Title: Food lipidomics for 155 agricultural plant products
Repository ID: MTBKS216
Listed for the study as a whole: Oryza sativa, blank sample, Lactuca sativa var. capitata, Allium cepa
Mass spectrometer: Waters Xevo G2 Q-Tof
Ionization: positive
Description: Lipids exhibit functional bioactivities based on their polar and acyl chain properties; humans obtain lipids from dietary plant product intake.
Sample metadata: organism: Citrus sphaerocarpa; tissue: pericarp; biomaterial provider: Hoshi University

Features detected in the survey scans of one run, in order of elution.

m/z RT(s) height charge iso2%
690.4962 426 5.1e2 - -
585.5215 426 4.3e2 - -
1124.9351 426 4.1e2 - -
789.6655 426 3.1e2 - -
171.1509 427 4.2e2 - -
544.5005 427 1.0e3 - -
149.0246 427 8.2e2 - -
128.1046 427 5.5e2 - -
1156.8992 427 4.3e2 - -
849.7623 427 3.5e2 - -
871.5586 427 9.0e2 1 22
888.7494 427 8.3e2 - -
813.6651 427 5.6e2 - -
822.7382 427 5.3e2 - -
806.7358 427 9.8e2 - -
188.9602 427 6.0e2 - -
716.5222 427 5.1e2 - -
788.6773 427 4.4e2 - -
847.7597 428 9.9e2 - -
756.5601 428 6.6e2 - -
758.5631 428 4.4e2 - -
784.5804 428 3.3e2 - -
848.7712 428 1.1e3 - -
1054.8972 428 5.8e2 1 -
391.2920 428 5.0e2 - -
183.1514 428 4.9e2 - -
850.7857 428 4.6e2 - -
1467.9887 428 4.0e2 - -
889.7659 428 3.7e2 - -
397.3789 428 3.2e2 - -
704.6125 428 3.1e2 - -
856.7010 428 3.0e2 - -
771.6951 428 7.9e2 - -
856.7384 428 3.4e2 - -
961.7595 429 9.9e2 - -
772.6936 429 6.3e2 1 -
772.7110 429 4.0e2 - -
814.6952 429 1.2e3 1 -
822.7231 429 6.7e2 - -
1008.8540 429 3.8e2 - -
